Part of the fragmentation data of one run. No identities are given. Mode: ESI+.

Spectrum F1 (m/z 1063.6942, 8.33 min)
1063.6949 100
1061.6796 20
903.5885 20
933.5677 15
934.5827 12
904.5803 10
589.3339 10
603.3508 10
975.5941 10
319.1508 9
585.3340 9
744.4730 9
601.3259 9
917.5991 9

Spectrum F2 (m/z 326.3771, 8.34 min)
326.3790 100
284.2937 79
285.2996 14
130.1303 5
97.1068 3
284.3443 3
121.0658 2
153.0943 2
245.1869 2
172.1747 2
178.1616 2
157.1079 2
324.3871 2
116.1118 2

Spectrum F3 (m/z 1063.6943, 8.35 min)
1063.6940 100
903.5861 28
1061.6794 16
589.3377 15
603.3428 14
405.2203 11
904.5833 10
917.5944 9
615.3440 9
715.4372 9
757.4914 8
713.4495 7
207.0997 7
587.3547 7

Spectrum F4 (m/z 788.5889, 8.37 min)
184.0751 100
300.2904 29
138.0951 28
290.2467 19
257.2280 14
275.2359 13
274.2520 13
308.2570 12
273.2200 12
278.2463 10
126.0944 10
292.2621 9
291.2377 7
156.1057 7

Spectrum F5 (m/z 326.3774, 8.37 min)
326.3781 100
284.2955 12
324.3235 7
285.3017 6
184.0752 5
158.1560 3
279.0904 3
107.0917 3
184.2103 2
197.0536 2
148.1156 2
257.1808 2
207.2077 2
201.2072 2

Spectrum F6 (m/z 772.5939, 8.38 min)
184.0754 100
300.2891 33
292.2628 30
275.2359 21
257.2283 17
274.2530 12
574.5209 9
280.2602 8
599.5000 7
138.0928 7
247.2406 6
310.2694 6
145.1050 6
282.2786 5

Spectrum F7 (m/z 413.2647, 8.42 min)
413.2645 100
301.1409 86
189.0157 57
302.1400 27
159.1200 13
171.0047 13
211.1488 12
135.1210 11
392.4155 9
175.1116 9
213.1643 8
190.0273 8
162.1354 8
157.1075 7

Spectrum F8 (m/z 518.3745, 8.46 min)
361.1923 100
417.2547 33
305.1288 29
362.1927 22
473.3141 12
418.2567 8
306.1334 8
249.0665 7
474.3202 5
363.2012 4
229.0995 2

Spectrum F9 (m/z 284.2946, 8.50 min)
284.2939 100
266.2830 17
267.2891 4
97.1073 2
196.2086 1
98.1026 1
210.2229 1
238.2501 1
224.2360 1
252.2678 1
182.1909 1
112.1179 1
214.2158 1
109.1056 1

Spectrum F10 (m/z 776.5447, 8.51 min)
184.0756 100
601.5162 69
602.5229 24
352.1532 14
339.2854 13
278.1147 13
180.1407 13
758.5856 9
265.2563 9
617.5118 9
603.5267 9
334.1428 9
340.2939 7
296.1273 7

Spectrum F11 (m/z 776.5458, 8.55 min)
601.5165 100
602.5203 50
184.0748 46
180.1401 26
493.3874 25
352.1539 20
339.2874 19
278.1158 17
265.2531 13
603.5218 10
758.5917 9
334.1399 9
294.2788 9
109.1055 8

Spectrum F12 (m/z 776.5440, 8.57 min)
601.5177 100
184.0763 66
602.5228 41
493.3866 26
180.1393 23
294.2822 22
276.2711 20
339.2889 17
603.5201 16
259.2432 16
352.1489 15
594.5458 14
758.6000 13
300.2900 13

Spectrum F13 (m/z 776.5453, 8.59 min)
601.5180 100
184.0749 93
602.5199 44
493.3865 28
339.2871 15
758.5982 14
180.1380 14
352.1522 13
265.2492 12
135.1210 11
278.1117 11
494.3868 10
617.5109 10
603.5216 10

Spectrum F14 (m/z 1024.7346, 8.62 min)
536.6160 100
537.6097 69
261.2240 67
941.6082 60
135.1193 56
109.1055 45
853.5155 41
277.2128 37
259.2046 34
133.1018 32
105.0748 32
121.1040 30
161.1346 29
335.2176 28

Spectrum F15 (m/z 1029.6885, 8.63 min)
941.6005 100
1029.6881 72
942.6057 61
853.5103 42
781.4916 26
335.2202 23
854.5163 23
923.5836 23
943.6047 19
779.5060 16
755.4774 15
757.4844 15
739.4802 15
924.5892 14

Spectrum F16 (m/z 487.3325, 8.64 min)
375.2038 100
319.1441 48
431.2678 19
149.0630 11
376.2099 10
485.4066 9
402.2309 9
432.2724 9
445.3767 9
163.0745 8
200.1206 8
97.1123 7
135.1205 7
109.1052 7

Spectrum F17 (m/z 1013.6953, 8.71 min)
925.5989 100
1013.6931 83
926.6077 56
853.5861 37
741.4843 34
837.5164 29
629.3712 27
701.4601 24
685.4617 23
335.2166 22
555.3656 21
765.4916 19
885.5720 18
852.5944 18

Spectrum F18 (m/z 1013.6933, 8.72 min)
1013.6919 100
925.6016 77
926.5948 53
685.4614 40
853.5934 38
701.4565 38
741.4955 32
739.4828 26
867.5844 26
765.4910 24
683.4593 21
317.2106 20
587.3544 20
835.5683 20

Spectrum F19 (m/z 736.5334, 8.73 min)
736.5369 100
184.0753 7
597.4889 6
185.0462 5
598.5000 3
275.1990 3
595.4630 3
129.0802 3
425.2962 3
591.5695 3
297.2086 3
355.2548 3
132.0923 2
151.1548 2

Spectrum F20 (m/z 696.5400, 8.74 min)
206.1920 100
178.1622 23
234.2220 16
516.4746 14
207.1921 12
517.4745 5
189.1669 4
208.1946 3
518.4885 3
135.1229 2
235.2236 2
328.3198 2

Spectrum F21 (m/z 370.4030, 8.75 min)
370.4016 100
326.3419 93
352.3931 34
327.3467 22
368.4283 21
353.3852 16
312.3297 15
109.1095 8
350.3795 6
368.3771 6
143.0884 6
268.1814 6
353.7383 6
163.1155 5

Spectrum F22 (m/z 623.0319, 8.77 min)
623.0317 100
540.0056 92
477.9886 36
558.0161 30
475.9911 19
393.9702 16
455.9878 16
413.9749 12
415.9717 12
351.9596 10
331.9519 10
541.0074 9
457.9828 7
395.9669 5

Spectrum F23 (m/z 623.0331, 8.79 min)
540.0057 100
623.0317 96
558.0164 41
477.9883 41
393.9702 25
455.9870 24
475.9925 24
413.9766 20
541.0060 16
415.9727 16
351.9609 13
331.9537 12
289.9432 9
620.7048 6

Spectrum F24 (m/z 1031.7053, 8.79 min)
1031.7045 100
943.6094 81
944.6126 51
1029.6920 32
945.6190 24
755.4737 24
629.3657 23
617.3736 23
741.4686 20
769.4850 20
901.5825 20
517.3423 18
121.1054 18
335.2183 18

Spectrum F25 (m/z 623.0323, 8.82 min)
540.0057 100
623.0338 93
477.9910 39
558.0168 37
455.9894 22
393.9703 22
475.9931 20
415.9730 15
541.0098 15
413.9739 14
331.9534 13
351.9597 10
289.9422 8
395.9653 6

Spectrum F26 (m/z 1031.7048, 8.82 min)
1031.7069 100
943.6106 99
944.6237 53
629.3659 33
699.4432 25
741.4537 22
335.2209 21
755.4862 20
945.6332 19
505.2790 19
643.3808 18
783.5003 18
703.4686 17
871.5853 17

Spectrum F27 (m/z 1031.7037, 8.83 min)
1031.7001 100
943.6138 71
944.6151 41
741.4598 26
629.3655 25
871.5948 20
589.3356 19
813.4719 18
755.4724 18
630.3627 17
756.4768 16
739.4628 15
901.5652 15
405.2244 15

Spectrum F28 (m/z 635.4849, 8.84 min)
547.3945 100
395.2755 47
213.0745 41
617.4729 39
548.3994 35
635.4815 30
618.4814 16
409.2930 14
396.2777 14
505.3848 14
506.3956 14
451.3342 12
495.3623 10
465.3542 10

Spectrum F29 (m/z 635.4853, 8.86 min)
547.3961 100
395.2788 72
213.0751 67
507.3672 39
635.4893 33
548.4023 30
617.4793 28
495.3655 21
506.3929 21
396.2798 20
409.2894 19
508.3734 16
323.2567 14
505.3914 12

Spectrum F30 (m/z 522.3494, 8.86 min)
520.5947 100
270.3201 83
519.3217 77
296.3295 76
220.0665 67
149.1382 55
310.1045 51
213.1370 50
254.0475 50
235.1732 49
255.0456 48
282.2769 42
107.0386 40
297.3447 40

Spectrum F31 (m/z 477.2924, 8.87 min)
253.0453 100
309.1060 33
365.1709 19
271.0521 15
310.1061 15
147.1190 13
254.0503 9
177.0110 6
190.1150 5
366.1919 5
327.1114 5
195.1227 5
251.0464 4
307.1068 4

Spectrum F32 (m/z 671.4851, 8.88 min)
184.0753 100
583.3940 43
584.3993 21
431.2742 20
671.4862 14
337.2733 12
247.1291 10
223.1314 9
542.3970 8
531.3620 7
653.4761 6
317.2061 6
139.0428 6
335.2135 6

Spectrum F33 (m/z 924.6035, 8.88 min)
453.3056 100
368.2536 70
751.4701 36
666.4162 27
454.3076 24
567.3513 20
752.4704 19
269.1870 19
340.2593 17
369.2581 16
212.1653 14
510.3261 12
667.4205 10
127.1149 10

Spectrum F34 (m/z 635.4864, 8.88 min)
507.3644 100
508.3666 33
635.4836 14
213.0752 12
395.2716 10
509.3703 9
337.1634 8
547.3992 8
617.4763 6
162.1405 5
495.3676 4
323.2667 4
149.1373 4
109.1044 4

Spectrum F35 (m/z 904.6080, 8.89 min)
453.3059 100
368.2529 58
751.4733 39
666.4187 32
270.2180 27
454.3098 26
567.3473 26
286.2393 19
269.1844 19
369.2549 19
752.4731 18
667.4263 14
510.3266 12
568.3677 12

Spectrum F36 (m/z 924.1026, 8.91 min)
453.3069 100
368.2536 67
751.4736 34
454.3096 31
922.0116 23
567.3524 20
666.4103 20
212.1649 19
269.1863 16
369.2537 14
752.4911 13
340.2601 11
667.4165 11
510.3264 10

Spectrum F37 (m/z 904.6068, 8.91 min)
453.3078 100
368.2530 73
751.4797 36
270.2130 27
666.4228 27
567.3558 25
286.2355 24
454.3046 24
340.2570 19
299.1692 16
269.1912 15
568.3538 12
667.4203 12
212.1638 11

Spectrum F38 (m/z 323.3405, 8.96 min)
323.3413 100
212.0439 7
153.1293 6
173.0972 6
224.1162 5

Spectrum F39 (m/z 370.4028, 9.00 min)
370.4038 100
352.3871 33
368.3898 23
312.3617 16
312.3233 13
368.4256 10
353.3945 6
173.1364 6
282.3161 6
109.1097 5
267.2724 5
145.1141 5
326.3388 5
314.3027 4

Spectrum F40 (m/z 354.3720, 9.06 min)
354.3720 100
102.0959 3
116.1116 2
130.1261 1
352.3595 1
144.1407 1

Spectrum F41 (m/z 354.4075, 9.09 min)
354.4079 100
352.3581 1
102.0971 1

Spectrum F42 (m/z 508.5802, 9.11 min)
508.5802 100
356.3867 11
256.2999 3
284.3312 3
338.3746 3
357.3901 2
272.2944 1
340.3910 1
505.3372 1
256.2629 1

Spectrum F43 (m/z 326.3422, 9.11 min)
326.3404 100
282.3134 7
310.3087 6
119.0946 3
324.3310 3
324.3682 3
308.3238 3
214.0746 2
127.0779 2
184.0739 2
284.3108 2
293.2173 2

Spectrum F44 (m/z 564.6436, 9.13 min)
564.6432 100
562.6253 2
284.3298 2
310.3104 1
312.3621 1
282.2775 1
340.3886 1

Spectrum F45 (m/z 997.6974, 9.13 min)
909.6087 100
821.5222 70
335.2179 43
910.6239 39
891.6013 36
597.3772 36
997.6971 35
669.3947 31
822.5220 30
803.5054 26
739.4775 25
709.4248 24
317.2073 23
667.4553 23

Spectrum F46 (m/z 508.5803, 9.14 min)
508.5804 100
356.3862 15
284.3327 2
256.3059 2
338.3762 2
357.3891 2
149.1362 1
340.3937 1
107.0553 1
339.3888 1
272.2963 1
108.0973 1
173.1133 1
195.1398 1

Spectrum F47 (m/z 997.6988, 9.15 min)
909.6083 100
335.2184 87
997.6945 65
821.5255 53
739.4802 52
317.2093 47
910.6097 45
645.3984 41
433.2557 40
891.6030 38
627.3868 36
725.4930 35
892.6013 34
822.5264 34

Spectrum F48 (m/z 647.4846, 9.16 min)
559.3956 100
560.3989 41
198.0522 23
407.2784 23
317.2074 18
335.2188 18
518.3956 18
313.2675 14
247.1306 13
464.3390 13
139.0399 13
177.1250 12
519.3987 12
629.4807 12

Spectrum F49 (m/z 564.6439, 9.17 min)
564.6425 100
562.6271 2
312.3629 1
284.3302 1
310.3113 1
282.2820 1
340.3889 1
285.3330 1

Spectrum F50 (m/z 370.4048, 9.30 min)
370.4031 100
368.3881 78
368.4198 39
352.3884 14
121.0693 8
282.3114 7
328.3802 7
182.1783 7
312.3235 6
313.3152 6
137.1064 6
353.0046 6
368.2498 6
326.3399 6

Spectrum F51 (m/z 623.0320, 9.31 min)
540.0074 100
623.0353 96
477.9904 39
558.0208 30
393.9706 24
475.9942 22
455.9891 19
620.7126 14
413.9763 14
331.9568 12
541.0123 11
351.9588 11
415.9716 10
289.9445 8

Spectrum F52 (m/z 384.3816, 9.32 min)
382.4021 100
340.3572 70
267.2675 25
341.3539 14
296.2953 11
282.3120 10
102.0938 6
268.2707 5
121.1044 4
107.0884 4
297.2983 4
284.3303 3
203.1591 3
342.3522 3

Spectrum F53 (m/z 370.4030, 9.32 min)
370.4017 100
368.3832 90
352.3967 40
216.0737 8
130.1633 7
169.0901 7
350.3400 7
199.9684 7
176.0775 6
252.2715 6
312.3297 6
302.3305 6
125.0755 6
164.1156 5

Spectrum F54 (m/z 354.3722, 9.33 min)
354.3744 100
352.3527 3

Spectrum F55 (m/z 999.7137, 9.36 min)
911.6266 100
999.7175 84
781.4891 83
629.3647 79
453.3064 70
912.6331 46
763.4817 42
335.2197 40
669.4009 40
851.5679 39
823.5361 39
368.2565 36
783.4987 33
757.4861 32

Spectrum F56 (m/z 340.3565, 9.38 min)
340.3560 100
322.3458 12
323.3477 3
98.1021 2
97.1066 2
338.3407 2
112.1193 1
95.0898 1
111.1222 1
168.1773 1
280.2950 1
266.2817 1
210.2220 1
224.2366 1

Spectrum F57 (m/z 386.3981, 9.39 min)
284.3309 100
300.3264 98
282.3143 59
301.3313 19
368.3846 16
283.3159 15
285.3369 12
369.3903 6
116.1090 3
386.3998 3
300.2861 3
338.3713 3
100.1180 2
177.1161 2

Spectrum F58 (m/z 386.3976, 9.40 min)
300.3255 100
284.3315 99
282.3153 77
301.3266 19
368.3873 19
285.3357 18
283.3163 11
369.3922 9
386.3958 5
338.3705 3
98.1066 2
281.0505 2

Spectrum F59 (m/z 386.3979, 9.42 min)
284.3303 100
300.3255 88
282.3150 78
368.3882 17
283.3200 16
301.3290 15
285.3337 14
386.3927 4
302.3354 3
369.3957 3
324.3652 3
368.3254 2

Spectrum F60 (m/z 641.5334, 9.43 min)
641.5314 100
313.2743 4
467.3640 3
109.1043 3
327.3386 3
310.3098 3
639.4126 3
309.3326 2
311.3141 2
313.2451 2
353.2231 2
314.2780 2
467.3178 2
594.6081 2

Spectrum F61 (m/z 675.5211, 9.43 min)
184.0771 100
545.3837 14
433.2888 13
546.4058 10
197.1171 10
173.1152 9
109.1069 9
322.1805 9
321.1596 8
107.0913 8
223.1292 8
139.0418 8
515.3709 7
420.2875 7

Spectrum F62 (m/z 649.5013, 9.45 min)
519.3639 100
520.3704 34
263.1263 18
313.2727 15
207.0974 12
521.3651 7
631.4940 7
519.2946 7
208.1029 6
268.2960 6
149.1394 4
161.1374 4
495.2567 4
407.2721 4

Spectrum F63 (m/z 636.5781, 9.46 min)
283.1734 100
133.0897 44
634.6890 29
177.1135 24
239.1521 21
310.3196 20
284.1794 15
327.3446 12
285.1811 10
340.2898 9
187.1210 8
231.1698 6
190.1590 6
273.1036 6

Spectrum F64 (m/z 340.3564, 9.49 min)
340.3564 100
322.3457 11
323.3487 3
98.1026 2
95.0904 2
97.1061 1
294.3132 1
186.1874 1
298.3139 1
112.1195 1

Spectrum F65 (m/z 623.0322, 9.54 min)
540.0052 100
623.0319 91
558.0149 35
477.9876 34
393.9680 27
475.9913 24
620.7021 19
455.9871 16
413.9758 14
415.9695 13
541.0101 12
331.9519 11
289.9401 11
351.9575 10

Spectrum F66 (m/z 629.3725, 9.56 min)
629.3709 100
491.4326 5
223.0632 4
95.0839 4
125.1321 4
197.0890 4
109.1103 4
627.4683 4
459.2995 3
301.2948 3
298.2101 3
302.0620 3
134.0683 3
215.1859 3

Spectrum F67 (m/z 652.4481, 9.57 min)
495.2621 100
551.3245 46
439.1984 35
552.3298 28
496.2658 25
607.3936 22
383.1405 13
440.2095 13
608.3839 10
553.3390 8
327.0782 8
328.3530 7
209.1885 4
327.3080 4

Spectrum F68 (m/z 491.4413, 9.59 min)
491.4420 100
489.4255 26
426.8004 10
343.8218 10
195.1941 9
489.3409 8
226.8938 8
406.7959 8
221.1272 7
380.7881 7
179.1019 7
337.8055 6
363.7917 6
415.8060 6

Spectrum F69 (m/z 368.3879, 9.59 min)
368.3865 100
366.4049 13
366.3717 11
96.0895 8
256.2607 7
352.3953 6
170.1974 5
350.3442 5
282.3172 5
204.1710 5
284.2937 4
325.3653 4
109.1052 4
270.2676 4

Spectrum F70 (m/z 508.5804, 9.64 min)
508.5805 100
356.3882 35
282.2792 6
254.2481 6
357.3910 6
338.3793 4
256.3052 2
284.3297 2
226.2156 2
283.2830 1
299.2992 1
339.3799 1
281.3004 1
257.3104 1

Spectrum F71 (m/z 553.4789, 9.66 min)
553.4797 100
550.6196 10
296.3321 9
551.6247 9
356.3859 4
385.2928 3
282.2786 2
534.6014 2
254.2493 2
266.7062 2
226.2222 2
338.3847 1
255.2577 1
300.3249 1

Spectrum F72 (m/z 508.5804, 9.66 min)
508.5802 100
356.3878 42
282.2802 10
254.2479 8
357.3941 7
284.3301 3
226.2202 3
338.3822 2
299.3026 2
310.3065 2
283.2847 2
281.2970 1
256.2983 1
253.2650 1

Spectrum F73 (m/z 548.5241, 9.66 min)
195.1231 100
133.0889 22
151.1013 20
177.1131 20
284.3352 10
163.1073 8
298.3394 7
206.2036 7
436.2697 6
196.1308 6
147.1167 5
447.0281 5
242.2928 5
306.2281 5

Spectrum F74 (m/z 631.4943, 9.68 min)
474.3110 100
530.3737 58
586.4360 31
475.3148 24
531.3798 22
418.2492 17
587.4396 16
532.3843 7
419.2562 5
362.1887 4
476.3223 3
342.2116 3
588.4384 2
420.2524 2

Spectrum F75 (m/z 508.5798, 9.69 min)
508.5788 100
356.3864 29
357.3919 8
338.3756 4
256.3008 4
254.2490 3
282.2770 3
284.3289 2
310.3063 2
339.3906 1
281.2972 1
226.2169 1
285.3359 1
358.3956 1

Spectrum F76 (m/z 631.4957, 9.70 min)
474.3104 100
530.3694 73
418.2500 33
475.3145 32
586.4375 31
531.3732 21
587.4360 10
362.1891 8
532.3779 7
629.5488 6
588.4512 5
476.3123 5
343.2177 4
419.2557 3

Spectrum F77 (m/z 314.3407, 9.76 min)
282.3150 100
283.3192 23
314.3436 14
226.2531 10
156.1752 9
312.3257 7
227.2609 7
240.2703 7
254.2857 7
268.3042 6
284.3206 6
312.3546 6
255.2867 4
199.2300 4

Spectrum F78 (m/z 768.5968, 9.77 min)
474.3765 100
750.5891 38
236.1503 37
475.3772 34
734.5877 31
556.2440 20
751.5847 18
639.5042 17
735.6005 15
680.5129 13
612.3134 12
732.5876 10
736.6098 10
513.3637 10

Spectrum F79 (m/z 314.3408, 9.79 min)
282.3148 100
283.3179 25
226.2542 15
314.3430 13
268.2983 9
114.1329 7
198.2265 7
212.2358 6
244.2615 6
170.1928 5
240.2723 4
254.2786 4
142.1642 3
227.2584 3

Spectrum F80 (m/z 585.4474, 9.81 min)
585.4451 100
333.1824 7
529.3799 6
540.0379 5
475.3151 5
234.1344 4
280.2679 4
558.0316 4
123.0452 4
485.3455 4
282.2715 4
583.5087 4

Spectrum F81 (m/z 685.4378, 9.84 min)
685.4356 100
497.2834 24
629.3674 10
498.2840 9
683.4520 8
277.2133 6
683.5366 5
363.1801 5
111.1258 5
181.0875 5
367.1553 4
516.3480 4
436.2837 4
184.0743 4

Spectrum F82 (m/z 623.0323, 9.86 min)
540.0052 100
623.0320 76
477.9865 44
620.7075 36
558.0168 29
393.9659 25
475.9925 23
415.9734 18
455.9848 15
331.9577 11
457.9837 10
413.9782 10
352.9460 10
289.9409 8

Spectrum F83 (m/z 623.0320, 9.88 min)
540.0062 100
623.0317 97
477.9877 52
558.0203 37
620.7054 35
393.9710 32
455.9851 28
475.9919 23
541.0065 20
331.9521 16
413.9776 16
415.9716 15
457.9855 11
289.9425 11

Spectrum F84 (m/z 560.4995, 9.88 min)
560.5029 100
206.1884 22
558.4857 7
338.3202 6
245.9507 6
135.1180 6
121.0314 5
161.1042 5
180.0697 5
502.9318 5
284.3456 5
237.1009 5
283.2617 5
312.3230 5

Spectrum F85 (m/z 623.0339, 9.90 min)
623.0293 100
540.0059 94
477.9884 30
620.7104 28
475.9915 23
558.0112 22
393.9679 20
455.9888 15
413.9785 14
331.9544 14
415.9724 12
290.9251 12
541.0065 9
351.9516 8

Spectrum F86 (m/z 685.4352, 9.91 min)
685.4347 100
629.3729 11
307.2635 10
630.3799 4
683.5711 4
573.3015 3
683.5328 3
308.2645 3
665.4219 3
442.2156 2
419.2905 2
423.2021 2
123.0427 2
574.3169 2

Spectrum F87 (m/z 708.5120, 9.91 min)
551.3295 100
495.2638 97
607.3861 63
439.2015 39
552.3287 33
496.2727 19
663.4481 16
664.4650 11
497.2684 11
383.1351 9
440.1986 9
608.4025 9
553.3221 8
295.1567 7

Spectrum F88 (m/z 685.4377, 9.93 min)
685.4341 100
629.3749 16
573.3208 10
417.3145 7
423.1956 5
188.1653 5
630.3810 4
201.1183 3
271.0829 3
247.1508 3
241.2336 3
197.0898 3
497.2905 3
184.0802 3

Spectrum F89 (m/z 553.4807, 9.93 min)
553.4794 100
550.6296 54
296.3301 43
551.6360 34
356.3885 20
297.2399 10
282.3113 8
551.5550 8
551.4651 7
297.3277 6
357.3954 6
534.5948 6
227.1443 5
549.5369 4

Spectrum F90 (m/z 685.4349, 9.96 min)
685.4360 100
629.3745 16
683.5483 11
393.3327 7
184.0669 7
683.4250 6
123.0373 6
240.0471 6
135.9769 6
423.2132 6
630.3737 6
367.1565 6
377.3301 6
357.3931 5

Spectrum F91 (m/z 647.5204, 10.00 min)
647.5221 100
340.3885 8
270.2448 6
308.2740 6
368.2604 5
343.2959 5
217.2028 5
433.3371 5
145.1087 4
194.1899 4
645.4904 4
265.1427 4
592.6694 4
642.7277 4

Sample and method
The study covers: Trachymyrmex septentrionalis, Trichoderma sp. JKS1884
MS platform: maXis
Treatment: PBS control
Material: ants
Extract: dichloromethane:methanol 2:1
Time: day 4
Data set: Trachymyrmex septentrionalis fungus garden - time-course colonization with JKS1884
